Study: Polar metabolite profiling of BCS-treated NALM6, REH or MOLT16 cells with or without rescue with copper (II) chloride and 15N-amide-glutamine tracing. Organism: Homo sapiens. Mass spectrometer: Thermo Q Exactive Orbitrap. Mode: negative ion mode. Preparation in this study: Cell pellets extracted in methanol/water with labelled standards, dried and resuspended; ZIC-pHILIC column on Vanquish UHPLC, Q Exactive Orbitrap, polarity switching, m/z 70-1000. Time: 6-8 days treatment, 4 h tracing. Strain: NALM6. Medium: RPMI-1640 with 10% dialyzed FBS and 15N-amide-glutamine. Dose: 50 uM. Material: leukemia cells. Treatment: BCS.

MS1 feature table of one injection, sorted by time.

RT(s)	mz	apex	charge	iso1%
279	247.978	2.1e6	-	-
279	258.029	1.1e6	-	-
280	274.001	2.4e6	-	-
281	173.008	2.4e6	-	-
281	176.985	2.4e6	-	-
281	258.008	2.3e6	-	-
281	259.096	1.4e6	-	-
282	379.979	1.3e6	-	-
282	395.016	9.4e5	-	-
282	155.978	2.4e6	-	-
282	258.025	2.1e6	-	-
282	395.046	1.5e6	-	-
284	309.994	2.7e6	-	-
284	198.015	2.2e6	-	-
284	258.016	1.8e6	-	-
284	259.964	1.8e6	-	-
284	218.991	1.7e6	-	-
284	243.991	1.5e6	-	-
285	140.992	2.8e6	-	-
285	257.944	1.5e6	-	-
286	394.885	1.3e6	-	-
286	139.025	2.6e6	-	-
286	233.977	1.6e6	-	-
288	257.939	2.8e6	-	-
288	186.958	2.5e6	-	-
288	262.978	1.9e6	-	-
288	185.966	1.7e6	-	-
288	178.988	1.7e6	-	-
288	394.916	1.6e6	-	-
288	94.981	1.3e6	-	-
289	241.975	2.2e6	-	-
289	198.015	2.4e6	-	-
289	257.935	2.2e6	-	-
289	138.944	1.9e6	-	-
289	257.952	1.5e6	-	-
289	227.012	1.5e6	-	-
289	416.948	1.3e6	-	-
289	263.972	1.3e6	-	-
289	395.046	1.2e6	-	-
289	236.969	1.0e6	-	-
289	230.996	8.8e5	-	-
291	183.001	2.4e6	-	-
291	244.008	1.4e6	-	-
291	260.095	1.0e6	-	-
292	147.016	2.1e6	-	-
292	286.972	2.1e6	-	-
292	141.987	1.7e6	-	-
292	275.013	1.6e6	-	-
294	303.007	1.2e6	-	-
296	394.924	2.2e6	-	-
296	306.840	1.4e6	-	-
297	202.015	1.3e6	-	-
298	395.015	1.4e6	-	-
298	255.236	7.0e5	-	-
298	274.001	2.6e6	-	-
298	258.016	1.9e6	-	-
298	309.993	1.9e6	-	-
298	277.990	1.7e6	-	-
298	243.991	1.4e6	-	-
298	262.978	1.3e6	-	-
299	247.978	2.2e6	-	-
299	246.986	1.8e6	-	-
301	194.012	1.7e6	-	-
301	307.130	1.7e6	-	-
301	259.868	1.2e6	-	-
302	189.980	2.6e6	-	-
302	258.875	1.6e6	-	-
302	275.013	1.3e6	-	-
302	78.906	1.2e6	-	-
304	259.999	1.0e6	-	-
304	230.996	2.0e6	-	-
304	379.979	1.2e6	-	-
305	258.970	1.5e6	-	-
305	233.978	2.7e6	-	-
305	183.001	2.5e6	-	-
305	138.944	2.4e6	-	-
305	227.011	1.8e6	-	-
305	198.987	1.8e6	-	-
305	243.991	1.8e6	-	-
307	154.997	2.6e6	-	-
307	88.107	1.9e6	-	-
307	307.126	1.8e6	-	-
308	261.222	1.1e6	-	-
308	176.019	1.8e6	-	-
310	207.983	2.4e6	-	-
310	257.948	2.1e6	-	-
310	229.976	1.8e6	-	-
310	155.978	1.8e6	-	-
310	306.844	1.7e6	-	-
311	168.047	2.7e6	-	-
313	258.026	2.2e6	-	-
313	260.095	1.8e6	-	-
313	259.871	1.4e6	-	-
313	275.014	1.3e6	-	-
314	255.237	5.0e5	-	-
314	229.999	2.7e6	-	-
314	233.978	1.8e6	-	-
314	259.875	1.2e6	-	-
315	379.979	1.4e6	-	-
315	395.016	2.8e6	-	-
315	139.031	2.4e6	-	-
315	198.987	2.1e6	-	-
315	257.935	2.0e6	-	-
315	227.001	1.7e6	-	-
315	78.906	1.4e6	-	-
317	230.996	1.7e6	-	-
317	198.015	1.7e6	-	-
318	246.986	2.5e6	-	-
318	244.008	1.4e6	-	-
320	176.985	2.7e6	-	-
320	153.990	2.7e6	-	-
320	140.992	2.5e6	-	-
321	286.972	2.1e6	-	-
321	243.991	2.0e6	-	-
321	157.012	1.9e6	-	-
323	215.988	2.4e6	-	-
323	305.979	2.1e6	-	-
324	259.875	1.6e6	-	-
326	189.980	2.6e6	-	-
326	88.107	2.2e6	-	-
326	138.944	2.1e6	-	-
326	78.906	1.8e6	-	-
326	259.966	1.6e6	-	-
327	167.989	1.6e6	-	-
328	307.130	2.1e6	-	-
328	153.990	2.0e6	-	-
330	261.991	2.8e6	-	-
330	259.964	2.5e6	-	-
330	310.978	1.9e6	-	-
330	275.014	1.3e6	-	-
331	302.015	1.6e6	-	-
331	231.997	1.7e6	-	-
333	198.015	2.5e6	-	-
333	182.996	2.5e6	-	-
334	82.996	2.5e6	-	-
334	257.951	2.3e6	-	-
334	108.005	1.8e6	-	-
337	259.999	1.1e6	-	-
337	258.874	1.7e6	-	-
337	395.757	1.2e6	-	-
339	247.978	2.6e6	-	-
339	258.027	2.2e6	-	-
339	257.939	2.1e6	-	-
339	244.008	1.5e6	-	-
339	260.092	1.2e6	-	-
340	259.965	1.2e6	-	-
340	241.975	2.3e6	-	-
340	229.975	2.1e6	-	-
340	306.841	1.9e6	-	-
340	257.952	1.9e6	-	-
340	153.990	1.9e6	-	-
340	307.126	1.7e6	-	-
342	82.996	2.6e6	-	-
342	176.985	2.6e6	-	-
342	257.948	2.5e6	-	-
342	307.130	2.2e6	-	-
343	394.924	2.5e6	-	-
343	306.845	1.8e6	-	-
343	259.872	1.4e6	-	-
343	396.179	1.2e6	-	-
344	152.987	2.6e6	-	-
344	230.996	1.7e6	-	-
344	395.760	1.4e6	-	-
346	155.978	2.6e6	-	-
346	258.012	2.2e6	-	-
346	229.999	2.2e6	-	-
346	88.107	1.9e6	-	-
346	140.992	1.7e6	-	-
346	257.936	1.5e6	-	-
347	261.990	2.0e6	-	-
347	126.988	2.1e6	-	-
347	189.980	2.1e6	-	-
347	173.008	1.7e6	-	-
347	246.986	1.5e6	-	-
347	396.935	1.4e6	-	-
347	259.967	1.3e6	-	-
347	151.995	1.2e6	-	-
347	258.874	1.2e6	-	-
347	262.978	8.6e5	-	-
349	175.487	1.7e6	-	-
350	306.844	1.1e6	-	-
352	306.967	2.8e6	-	-
352	80.965	2.2e6	-	-
352	381.990	1.8e6	-	-
352	154.997	1.7e6	-	-
352	245.016	1.3e6	-	-
352	258.024	1.1e6	-	-
352	302.015	6.9e5	-	-
353	246.006	2.0e6	-	-
353	594.979	1.0e6	-	-
353	336.020	7.7e5	-	-
353	368.010	1.4e6	-	-
353	188.985	1.1e6	-	-
353	200.986	8.1e5	-	-
355	812.921	2.1e6	-	-
355	395.015	2.0e6	-	-
355	428.934	1.7e6	-	-
355	378.970	1.6e6	-	-
355	126.970	1.5e6	-	-
355	416.948	1.5e6	-	-
355	259.972	1.4e6	-	-
355	243.991	1.3e6	-	-
355	165.994	9.1e5	-	-
355	382.982	9.1e5	-	-
355	270.043	5.9e5	-	-
356	183.989	2.2e6	-	-
356	82.996	1.0e6	-	-
356	246.970	5.4e5	-	-
356	259.093	4.2e5	-	-
357	262.984	9.5e5	-	-
358	123.017	2.7e6	-	-
358	139.999	1.8e6	-	-
358	138.993	1.3e6	-	-
358	261.975	1.3e6	-	-
358	150.003	7.6e5	-	-
358	259.873	3.8e5	-	-
359	227.012	5.6e5	-	-
359	263.972	3.4e5	-	-
360	394.885	6.3e5	-	-
360	243.986	1.0e6	-	-
360	395.038	4.2e5	-	-
360	236.970	4.1e5	-	-
362	189.980	7.3e5	-	-
362	168.014	6.8e5	-	-
362	247.978	4.2e5	-	-
363	395.016	8.8e5	-	-
363	152.986	7.5e5	-	-
363	396.935	5.4e5	-	-
363	283.265	4.1e5	-	-
364	395.947	9.0e5	-	-
365	258.093	2.7e6	-	-
365	586.993	2.2e6	-	-
365	321.985	2.2e6	-	-
365	87.997	2.1e6	-	-
365	427.941	2.0e6	-	-
365	306.967	1.9e6	-	-
365	625.950	1.6e6	-	-
365	594.979	1.6e6	-	-
365	154.998	1.4e6	-	-
365	395.995	1.4e6	-	-
365	245.972	1.2e6	-	-
365	153.990	8.5e5	-	-
365	307.131	7.2e5	-	-
365	82.996	7.0e5	-	-
365	139.011	7.0e5	-	-
365	201.998	6.7e5	-	-
365	88.107	6.6e5	-	-
365	229.999	6.6e5	-	-
365	302.015	6.5e5	-	-
365	244.008	6.3e5	-	-
365	78.906	6.3e5	-	-
365	76.748	5.9e5	-	-
365	88.107	5.9e5	-	-
365	292.965	5.8e5	-	-
365	259.966	5.1e5	-	-
366	337.014	4.8e5	-	-
366	257.960	1.4e6	-	-
366	369.003	8.5e5	-	-
366	140.992	6.4e5	-	-
366	257.936	5.0e5	-	-
366	394.879	4.7e5	-	-
368	394.754	1.8e6	-	-
368	641.945	7.3e5	-	-
368	188.985	7.0e5	-	-
368	587.997	6.1e5	-	-
368	310.978	5.2e5	-	-
368	242.177	4.0e5	-	-
369	153.994	2.7e6	-	-
369	152.986	9.7e5	-	-
369	87.997	8.7e5	-	-
369	71.014	6.9e5	-	-
369	396.176	5.2e5	-	-
371	154.998	6.9e5	-	-
371	230.996	4.0e5	-	-
372	147.031	1.8e6	-	-
372	106.997	1.6e6	-	-
372	203.084	6.3e5	-	-
372	105.020	5.3e5	-	-
374	190.037	2.4e6	-	-
374	85.030	1.4e6	-	-
374	164.019	4.9e5	-	-
374	156.014	4.4e5	-	-
374	165.994	3.3e5	-	-
375	394.763	1.1e6	-	-
375	258.022	4.4e5	-	-
375	128.037	9.4e5	-	-
375	130.024	7.3e5	-	-
375	83.014	6.5e5	-	-
375	258.990	4.8e5	-	-
375	259.964	3.9e5	-	-
376	396.934	5.2e5	-	-
376	352.016	5.1e5	-	-
376	258.028	3.1e5	-	-
376	145.016	1.5e6	-	-
376	213.983	7.9e5	-	-
376	229.977	6.9e5	-	-
376	154.983	6.7e5	-	-
376	243.991	5.0e5	-	-
376	263.972	2.8e5	-	-
378	277.944	2.3e6	-	-
378	258.089	1.2e6	-	-
378	293.176	3.2e5	-	-
378	366.988	3.0e5	-	-
379	625.950	1.8e6	1	30
379	416.948	8.8e5	-	-
379	270.043	5.6e5	-	-
379	235.978	3.6e5	-	-
379	759.970	1.7e6	-	-
379	394.752	1.7e6	-	-
379	321.985	1.6e6	-	-
379	776.960	1.6e6	-	-
379	394.923	1.4e6	-	-
379	152.986	1.3e6	-	-
379	409.044	1.3e6	-	-
379	307.004	1.0e6	-	-
379	257.869	8.6e5	-	-
379	390.038	6.5e5	-	-
379	230.996	5.7e5	-	-
379	212.019	5.5e5	-	-
379	595.984	5.2e5	-	-
379	587.997	4.8e5	-	-
379	188.985	4.8e5	-	-
379	338.958	4.4e5	-	-
379	123.011	3.7e5	-	-
379	262.983	3.6e5	-	-
379	76.748	3.3e5	-	-
381	394.764	1.1e6	-	-
381	102.020	1.1e6	-	-
381	87.009	8.4e5	-	-
381	143.109	4.6e5	-	-
381	168.014	4.3e5	-	-
382	94.981	1.6e6	-	-
382	108.005	8.1e5	-	-
382	217.021	6.3e5	-	-
382	167.989	6.0e5	-	-
382	319.003	5.6e5	-	-
382	347.027	5.1e5	-	-
382	292.965	4.5e5	-	-
382	242.177	2.9e5	-	-
383	258.008	4.3e5	-	-
384	283.264	4.3e5	-	-
384	394.908	3.8e5	-	-
384	246.986	2.9e5	-	-
384	233.987	2.4e5	-	-
385	83.025	1.3e6	-	-
385	87.997	7.9e5	-	-
385	91.030	5.3e5	-	-
385	228.008	4.6e5	-	-
385	337.014	3.8e5	-	-
385	305.979	3.7e5	-	-
386	625.950	2.4e6	-	-
386	229.978	1.5e6	-	-
386	409.044	1.4e6	-	-
386	261.967	6.5e5	-	-
386	247.978	2.7e5	-	-
387	258.091	2.3e6	-	-
387	106.997	1.9e6	-	-
387	229.960	1.9e6	-	-
387	257.870	1.8e6	-	-
387	277.996	1.4e6	-	-
387	230.010	1.1e6	-	-
387	259.971	1.0e6	-	-
387	257.960	9.7e5	-	-
387	382.982	9.6e5	-	-
387	154.998	9.3e5	-	-
387	234.986	9.1e5	-	-
387	214.996	7.7e5	-	-
387	228.997	7.6e5	-	-
387	261.989	6.9e5	-	-
387	205.975	6.4e5	-	-
387	259.963	6.1e5	-	-
387	174.003	5.7e5	-	-
387	198.987	5.3e5	-	-
387	241.975	5.1e5	-	-
390	233.031	2.6e6	-	-
390	128.037	8.4e5	-	-
390	177.980	5.7e5	-	-
390	102.020	5.2e5	-	-
390	123.017	5.0e5	-	-
390	201.022	5.0e5	-	-
390	257.952	3.3e5	-	-
390	310.978	2.5e5	-	-
391	395.172	1.6e6	-	-
391	139.025	6.4e5	-	-
391	277.991	6.1e5	-	-
391	242.177	4.1e5	-	-
391	235.978	3.2e5	-	-
391	306.841	2.5e5	-	-
391	395.756	2.4e5	-	-
391	294.994	1.7e5	-	-
392	321.985	7.3e5	-	-
392	587.996	3.0e5	-	-
393	273.006	4.3e5	-	-
393	105.020	3.6e5	-	-
393	92.026	2.4e5	-	-
394	153.993	1.2e6	-	-
394	395.178	1.1e6	-	-
394	394.763	1.0e6	-	-
394	217.021	6.7e5	-	-
394	399.959	1.6e5	-	-
